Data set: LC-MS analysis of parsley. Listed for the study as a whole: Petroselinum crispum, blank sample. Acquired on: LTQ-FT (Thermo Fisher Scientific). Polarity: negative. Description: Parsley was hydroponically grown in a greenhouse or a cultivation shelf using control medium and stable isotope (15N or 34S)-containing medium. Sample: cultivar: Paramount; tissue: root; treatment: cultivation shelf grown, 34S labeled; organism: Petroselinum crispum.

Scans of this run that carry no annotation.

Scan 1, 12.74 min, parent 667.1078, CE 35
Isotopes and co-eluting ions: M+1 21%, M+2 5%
289.1403 63
323.0934 837
434.1359 70
452.2111 37
463.2120 252
485.9656 71
531.3489 76
603.3904 999
604.5220 144
648.1594 143

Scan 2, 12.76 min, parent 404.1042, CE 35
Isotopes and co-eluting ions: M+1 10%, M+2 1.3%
178.9209 328
250.8755 453
289.2310 243
341.2187 999
386.3238 220

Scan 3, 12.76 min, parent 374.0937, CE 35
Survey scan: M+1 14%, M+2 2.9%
259.1316 602
293.1864 744
311.3370 590
353.8285 287
357.2256 999

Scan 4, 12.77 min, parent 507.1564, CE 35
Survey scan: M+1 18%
165.0038 999

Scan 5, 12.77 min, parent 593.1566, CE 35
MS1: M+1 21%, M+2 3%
311.0856 58
323.2910 204
351.3142 240
397.2088 36
431.0844 100
443.1682 191
503.4266 999
512.6115 61
574.4551 83

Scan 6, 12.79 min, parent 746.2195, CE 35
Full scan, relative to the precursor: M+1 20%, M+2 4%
240.1129 146
240.9849 180
403.9858 105
446.1646 59
503.0623 194
580.2862 74
616.7819 999
664.1741 427
699.8711 123

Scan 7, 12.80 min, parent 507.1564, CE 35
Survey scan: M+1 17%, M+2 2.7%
164.9904 999

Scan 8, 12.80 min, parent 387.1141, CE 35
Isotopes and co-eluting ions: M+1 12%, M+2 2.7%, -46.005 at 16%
341.1312 999

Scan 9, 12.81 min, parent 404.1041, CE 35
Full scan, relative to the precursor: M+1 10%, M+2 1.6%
317.1271 999
342.3394 951
387.0262 959

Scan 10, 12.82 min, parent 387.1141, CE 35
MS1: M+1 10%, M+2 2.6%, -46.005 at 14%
341.2458 999

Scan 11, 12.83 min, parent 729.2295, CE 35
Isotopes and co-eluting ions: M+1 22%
385.3541 41
545.2839 67
585.2667 73
588.4566 47
665.2329 89
666.2888 999

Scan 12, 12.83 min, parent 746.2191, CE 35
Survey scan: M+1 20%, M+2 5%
405.0953 999

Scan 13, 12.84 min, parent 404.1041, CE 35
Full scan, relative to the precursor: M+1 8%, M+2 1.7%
243.1610 999

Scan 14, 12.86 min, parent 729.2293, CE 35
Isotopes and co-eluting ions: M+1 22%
355.1843 147
384.0272 604
385.2735 478
545.5027 544
665.3642 999
666.2755 974

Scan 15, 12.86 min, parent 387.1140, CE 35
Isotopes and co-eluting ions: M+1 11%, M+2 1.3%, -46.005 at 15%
341.1756 999

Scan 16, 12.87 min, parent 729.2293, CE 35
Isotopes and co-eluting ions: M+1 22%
387.1353 460
666.4133 999
667.1478 789

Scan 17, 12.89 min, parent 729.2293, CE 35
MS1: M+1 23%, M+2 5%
384.1024 695
387.2825 467
658.6053 999
666.4432 368
684.3682 180

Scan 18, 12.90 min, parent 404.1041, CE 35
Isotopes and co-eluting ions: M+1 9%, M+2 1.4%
241.7834 999

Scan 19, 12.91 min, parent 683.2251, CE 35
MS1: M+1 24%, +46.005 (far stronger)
341.2142 999

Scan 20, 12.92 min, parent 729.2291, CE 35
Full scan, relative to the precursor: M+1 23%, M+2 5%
710.2040 999

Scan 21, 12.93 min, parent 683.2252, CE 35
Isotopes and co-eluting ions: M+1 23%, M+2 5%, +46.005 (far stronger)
341.1130 999

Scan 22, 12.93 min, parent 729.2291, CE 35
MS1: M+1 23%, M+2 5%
712.1506 999

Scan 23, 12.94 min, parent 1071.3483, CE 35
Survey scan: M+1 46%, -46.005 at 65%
758.0258 77
1052.0072 999

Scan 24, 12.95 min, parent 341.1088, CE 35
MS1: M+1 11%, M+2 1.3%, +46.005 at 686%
100.9187 66
112.9632 182
118.9111 166
130.9284 81
142.9665 180
160.9259 209
179.0157 999

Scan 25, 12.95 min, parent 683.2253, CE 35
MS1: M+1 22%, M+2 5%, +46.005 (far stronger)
341.1490 999

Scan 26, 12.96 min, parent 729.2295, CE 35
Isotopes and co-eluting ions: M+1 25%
712.0895 999

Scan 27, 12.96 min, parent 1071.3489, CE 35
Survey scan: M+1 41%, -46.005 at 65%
740.2472 762
859.9315 999
1052.0043 481

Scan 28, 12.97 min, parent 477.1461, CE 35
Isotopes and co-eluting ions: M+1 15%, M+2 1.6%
135.0326 999

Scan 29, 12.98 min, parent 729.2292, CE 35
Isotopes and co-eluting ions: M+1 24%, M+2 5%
684.2130 41
712.2770 999

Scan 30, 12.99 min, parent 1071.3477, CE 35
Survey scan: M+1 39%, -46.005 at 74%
505.0598 999
759.9032 186

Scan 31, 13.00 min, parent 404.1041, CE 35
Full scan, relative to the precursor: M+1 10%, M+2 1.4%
241.7232 122
244.3171 216
342.3642 999
343.4536 734

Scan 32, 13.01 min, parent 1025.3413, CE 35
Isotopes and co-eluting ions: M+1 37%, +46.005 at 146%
1005.2413 999

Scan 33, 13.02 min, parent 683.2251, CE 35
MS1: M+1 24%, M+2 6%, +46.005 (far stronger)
341.1238 986
342.1588 999

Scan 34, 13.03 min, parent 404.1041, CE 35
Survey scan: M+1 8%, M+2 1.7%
141.2357 172
226.0061 109
342.1865 103
343.2420 999

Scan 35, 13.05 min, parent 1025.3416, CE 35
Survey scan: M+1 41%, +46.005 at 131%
1006.4006 999

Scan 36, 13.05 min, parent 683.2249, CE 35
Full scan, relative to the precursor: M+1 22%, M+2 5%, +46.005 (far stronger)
341.1595 999
342.1940 916

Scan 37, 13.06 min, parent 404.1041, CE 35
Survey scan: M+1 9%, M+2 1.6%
241.4955 999

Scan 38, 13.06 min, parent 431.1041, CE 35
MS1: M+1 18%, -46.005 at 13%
289.0683 103
341.0937 999

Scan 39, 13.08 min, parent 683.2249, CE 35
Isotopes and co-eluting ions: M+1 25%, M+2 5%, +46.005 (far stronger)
341.1523 999
342.1537 498

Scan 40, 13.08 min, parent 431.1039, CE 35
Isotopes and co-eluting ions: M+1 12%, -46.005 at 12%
341.1795 999
342.4241 42

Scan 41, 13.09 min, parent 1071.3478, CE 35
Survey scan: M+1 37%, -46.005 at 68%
740.7702 686
932.0518 999
1031.8650 680
1051.6938 882

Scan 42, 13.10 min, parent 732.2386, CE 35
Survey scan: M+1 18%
325.3692 79
478.0723 87
599.9069 364
712.1188 999

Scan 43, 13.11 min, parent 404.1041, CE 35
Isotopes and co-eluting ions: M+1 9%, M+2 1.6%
242.2332 999
341.2610 923
358.5888 301

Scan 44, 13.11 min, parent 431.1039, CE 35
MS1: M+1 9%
341.2217 999
345.4808 39

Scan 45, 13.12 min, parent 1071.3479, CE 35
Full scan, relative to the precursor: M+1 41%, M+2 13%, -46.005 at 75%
670.4644 999
1053.0287 802

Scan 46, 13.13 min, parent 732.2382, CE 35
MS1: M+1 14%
510.3016 346
683.2499 118
712.2248 999

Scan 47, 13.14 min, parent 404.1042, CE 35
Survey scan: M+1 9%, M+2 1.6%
341.1183 999

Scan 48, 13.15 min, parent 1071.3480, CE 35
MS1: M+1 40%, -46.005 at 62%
570.2877 570
646.0475 999
778.1580 191
839.9780 109

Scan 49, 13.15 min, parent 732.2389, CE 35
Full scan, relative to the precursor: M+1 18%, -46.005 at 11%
520.3175 187
712.2115 820
713.2742 999

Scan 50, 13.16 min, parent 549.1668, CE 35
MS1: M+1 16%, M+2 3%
208.0309 999

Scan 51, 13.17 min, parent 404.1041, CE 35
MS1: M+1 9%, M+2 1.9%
242.1758 759
341.1663 999

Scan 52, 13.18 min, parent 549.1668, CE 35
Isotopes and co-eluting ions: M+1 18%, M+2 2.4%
207.1564 999

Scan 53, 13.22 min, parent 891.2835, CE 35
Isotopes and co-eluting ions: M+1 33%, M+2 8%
386.1667 336
659.9777 382
677.8933 999
871.8382 521

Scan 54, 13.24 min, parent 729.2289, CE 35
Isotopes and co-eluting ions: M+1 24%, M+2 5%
546.2794 604
666.4691 999

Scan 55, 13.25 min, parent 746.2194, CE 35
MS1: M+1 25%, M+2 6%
402.9484 999

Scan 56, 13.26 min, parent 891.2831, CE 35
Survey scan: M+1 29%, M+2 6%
324.1669 315
660.3659 999
665.4027 207
759.9739 208
777.9532 997
872.2221 209

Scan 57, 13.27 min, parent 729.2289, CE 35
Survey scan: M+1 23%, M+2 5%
403.0557 290
666.2850 999

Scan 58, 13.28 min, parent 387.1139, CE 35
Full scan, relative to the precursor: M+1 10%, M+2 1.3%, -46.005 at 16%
341.1383 999

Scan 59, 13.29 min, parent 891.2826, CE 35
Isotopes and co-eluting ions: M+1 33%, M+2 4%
385.4425 297
606.1827 129
660.1147 468
729.5279 999
760.5488 214
828.2474 325
872.2829 224

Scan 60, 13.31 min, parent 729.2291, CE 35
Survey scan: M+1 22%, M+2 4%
709.0691 999

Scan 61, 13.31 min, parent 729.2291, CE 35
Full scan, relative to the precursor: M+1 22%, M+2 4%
305.5092 210
447.9409 324
667.6345 999

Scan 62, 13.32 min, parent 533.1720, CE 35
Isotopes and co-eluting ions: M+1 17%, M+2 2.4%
191.0681 999

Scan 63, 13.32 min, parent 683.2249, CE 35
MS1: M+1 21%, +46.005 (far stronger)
341.1559 999

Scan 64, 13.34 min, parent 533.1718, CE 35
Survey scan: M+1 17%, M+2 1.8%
191.0049 999

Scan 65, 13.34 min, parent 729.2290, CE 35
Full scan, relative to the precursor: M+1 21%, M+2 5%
225.8941 464
385.6172 810
448.0692 532
667.3315 999

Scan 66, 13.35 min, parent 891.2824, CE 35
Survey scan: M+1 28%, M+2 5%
356.2378 999
560.3126 556
589.1404 993
610.3249 848
759.9093 615

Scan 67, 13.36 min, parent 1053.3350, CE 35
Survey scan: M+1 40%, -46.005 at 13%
666.2611 461
824.2351 999

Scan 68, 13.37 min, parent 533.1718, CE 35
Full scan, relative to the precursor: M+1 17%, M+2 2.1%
191.0328 999

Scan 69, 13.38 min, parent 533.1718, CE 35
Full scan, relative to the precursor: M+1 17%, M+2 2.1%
191.0892 999
192.0043 665
322.9124 61
502.2321 94

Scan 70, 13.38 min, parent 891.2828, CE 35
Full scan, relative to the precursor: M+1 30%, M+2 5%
760.1498 157
871.9459 999

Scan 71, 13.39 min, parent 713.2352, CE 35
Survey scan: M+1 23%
208.7225 999

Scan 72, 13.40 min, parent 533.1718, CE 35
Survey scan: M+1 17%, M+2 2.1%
190.9769 999
192.0034 454

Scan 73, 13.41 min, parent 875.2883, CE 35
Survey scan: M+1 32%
503.1420 999

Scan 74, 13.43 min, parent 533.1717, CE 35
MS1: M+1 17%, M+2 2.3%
191.0311 999
192.0784 716

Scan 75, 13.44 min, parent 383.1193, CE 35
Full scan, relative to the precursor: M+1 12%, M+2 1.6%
191.0669 999

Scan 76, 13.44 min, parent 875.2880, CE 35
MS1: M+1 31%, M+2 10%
371.5203 244
519.2975 964
533.2349 300
665.2543 999

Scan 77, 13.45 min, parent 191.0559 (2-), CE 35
85.0133 999
86.9350 103
93.0169 460
108.9435 205
110.9345 335
127.0357 982
152.9726 77
155.0911 91
171.0748 257
173.0748 797

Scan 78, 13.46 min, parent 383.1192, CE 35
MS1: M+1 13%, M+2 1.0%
191.0338 999

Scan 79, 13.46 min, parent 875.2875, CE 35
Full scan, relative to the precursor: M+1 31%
369.4608 240
370.1794 363
533.3760 999
643.4279 544

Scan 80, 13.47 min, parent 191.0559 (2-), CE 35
71.0174 60
84.9947 838
86.9782 159
92.9494 453
109.0244 229
110.9080 422
126.9648 999
154.9887 111
171.0353 310
173.0735 831

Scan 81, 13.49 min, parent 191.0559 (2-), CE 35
84.9366 868
86.9424 203
92.9915 573
108.9162 276
111.0103 381
126.9552 999
153.0545 93
154.9751 129
170.9916 364
173.0021 906

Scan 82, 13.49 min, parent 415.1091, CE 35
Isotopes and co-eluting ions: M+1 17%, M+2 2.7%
191.1263 394
243.0549 149
283.1388 999
355.1448 144
369.4453 390
371.0732 393
372.4070 317

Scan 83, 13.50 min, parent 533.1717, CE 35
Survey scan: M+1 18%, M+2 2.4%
191.0308 999
192.0293 329
193.0822 469

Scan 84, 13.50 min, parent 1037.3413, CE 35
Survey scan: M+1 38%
899.8190 999

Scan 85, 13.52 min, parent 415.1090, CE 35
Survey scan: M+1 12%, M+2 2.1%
265.0490 102
283.0056 83
291.0947 329
299.0686 44
326.7780 737
340.2202 388
341.2769 321
371.0801 999
372.2128 63
397.3463 51

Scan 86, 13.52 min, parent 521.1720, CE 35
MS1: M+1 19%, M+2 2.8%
179.1252 999
435.5850 449

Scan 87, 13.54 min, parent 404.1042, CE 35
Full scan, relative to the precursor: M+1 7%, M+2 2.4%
180.0613 179
239.0023 153
273.1045 361
274.0157 584
366.8153 239
385.0530 999
386.3575 370

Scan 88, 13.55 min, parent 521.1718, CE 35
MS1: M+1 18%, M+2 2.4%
156.8548 139
179.0834 999

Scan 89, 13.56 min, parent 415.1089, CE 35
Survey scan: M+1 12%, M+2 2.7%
148.9530 142
191.2013 201
213.9699 319
327.1635 109
344.2014 88
369.1425 209
371.2798 999
372.0492 270

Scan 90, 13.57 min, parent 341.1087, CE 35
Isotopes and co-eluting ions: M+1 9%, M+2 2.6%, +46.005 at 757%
100.9465 67
112.9116 174
119.0199 150
130.8242 68
142.9940 228
148.9009 58
161.0000 210
179.0105 999

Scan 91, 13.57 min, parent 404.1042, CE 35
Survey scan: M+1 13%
190.9281 270
238.1466 590
238.9726 999
239.9176 257
257.1643 299
292.0369 290
329.1266 342

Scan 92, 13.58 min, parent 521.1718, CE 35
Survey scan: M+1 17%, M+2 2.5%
179.0466 999

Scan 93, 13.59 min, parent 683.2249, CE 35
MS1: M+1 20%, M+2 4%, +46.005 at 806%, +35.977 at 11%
341.2368 999

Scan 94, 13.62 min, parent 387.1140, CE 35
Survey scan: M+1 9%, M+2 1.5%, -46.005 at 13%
341.1534 999

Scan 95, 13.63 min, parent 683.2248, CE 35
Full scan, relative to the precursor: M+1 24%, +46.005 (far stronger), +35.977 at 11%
341.2393 999

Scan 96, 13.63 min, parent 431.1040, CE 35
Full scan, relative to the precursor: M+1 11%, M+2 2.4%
341.1996 999
342.1120 103
411.2370 40

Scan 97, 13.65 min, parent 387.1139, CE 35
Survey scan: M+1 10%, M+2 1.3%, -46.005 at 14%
341.1452 999

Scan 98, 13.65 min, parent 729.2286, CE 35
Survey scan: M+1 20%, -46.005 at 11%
614.3099 596
665.4583 999

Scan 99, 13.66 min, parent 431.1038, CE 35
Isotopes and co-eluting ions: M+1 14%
190.8392 44
341.1995 999
342.1646 166
343.0208 34
383.0825 44
413.2607 93

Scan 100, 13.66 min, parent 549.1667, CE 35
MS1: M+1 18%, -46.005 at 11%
209.1070 999
269.1215 143
436.3032 359
489.2145 122
533.2044 143

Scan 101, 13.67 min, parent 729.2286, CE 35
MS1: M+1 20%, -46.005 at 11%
317.1473 329
389.1780 999
526.2897 532
586.9443 188
653.2231 566

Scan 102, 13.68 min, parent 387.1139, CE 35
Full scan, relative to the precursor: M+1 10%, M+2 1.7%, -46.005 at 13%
341.1519 999

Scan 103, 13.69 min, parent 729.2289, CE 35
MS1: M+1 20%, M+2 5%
666.2650 311
718.6758 999

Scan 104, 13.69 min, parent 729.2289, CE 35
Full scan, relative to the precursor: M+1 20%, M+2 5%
285.9424 262
387.3423 199
388.1643 999
613.1121 211
665.4473 180
666.3199 231
667.4628 434
670.2211 282
683.1557 239
709.1353 734

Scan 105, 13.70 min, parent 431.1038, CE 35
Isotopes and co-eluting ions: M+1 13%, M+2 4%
333.0484 46
341.2562 999
384.2376 48

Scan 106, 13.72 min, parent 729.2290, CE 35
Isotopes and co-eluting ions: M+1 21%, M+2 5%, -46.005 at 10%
524.8699 916
666.0488 999

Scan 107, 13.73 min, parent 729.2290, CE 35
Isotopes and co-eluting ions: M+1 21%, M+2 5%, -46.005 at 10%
256.2423 739
341.0727 476
520.2934 679
538.0209 615
550.0549 348
667.5106 999
710.2993 374

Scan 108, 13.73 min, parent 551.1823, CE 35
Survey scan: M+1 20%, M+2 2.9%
209.0680 999

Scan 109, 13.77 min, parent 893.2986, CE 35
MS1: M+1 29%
551.3945 79
623.0931 83
631.4006 177
680.6551 100
683.3456 426
792.4632 999
875.7232 167

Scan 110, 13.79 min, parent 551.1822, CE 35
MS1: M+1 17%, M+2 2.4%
209.0171 999

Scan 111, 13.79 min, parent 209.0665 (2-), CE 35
85.0187 90
86.9727 157
96.9000 38
99.0249 51
110.9953 113
114.8927 40
128.9233 999
141.0152 91
158.9861 541
191.0228 33

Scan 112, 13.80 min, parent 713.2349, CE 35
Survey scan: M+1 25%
209.0044 999
503.2609 523

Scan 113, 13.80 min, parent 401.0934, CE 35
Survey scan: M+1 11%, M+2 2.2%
303.2981 999

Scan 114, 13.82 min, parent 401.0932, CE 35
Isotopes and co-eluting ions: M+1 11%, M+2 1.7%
209.0262 999
383.1680 35

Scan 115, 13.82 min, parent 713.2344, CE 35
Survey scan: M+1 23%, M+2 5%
209.0991 999
503.2567 410

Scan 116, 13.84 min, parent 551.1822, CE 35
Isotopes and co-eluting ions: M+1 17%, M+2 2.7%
210.2691 173
259.2963 387
268.1023 429
303.0021 513
332.1562 172
335.2247 450
455.5054 274
491.2092 999
508.8658 690
535.4249 304

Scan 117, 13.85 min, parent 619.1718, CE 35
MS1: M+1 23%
411.1390 78
429.2186 832
453.2090 64
471.2451 303
525.3904 109
543.3597 550
569.2333 39
575.3826 43
587.2451 999
601.3694 277

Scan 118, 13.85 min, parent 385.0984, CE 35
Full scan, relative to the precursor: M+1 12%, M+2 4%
174.9719 999
209.0489 272
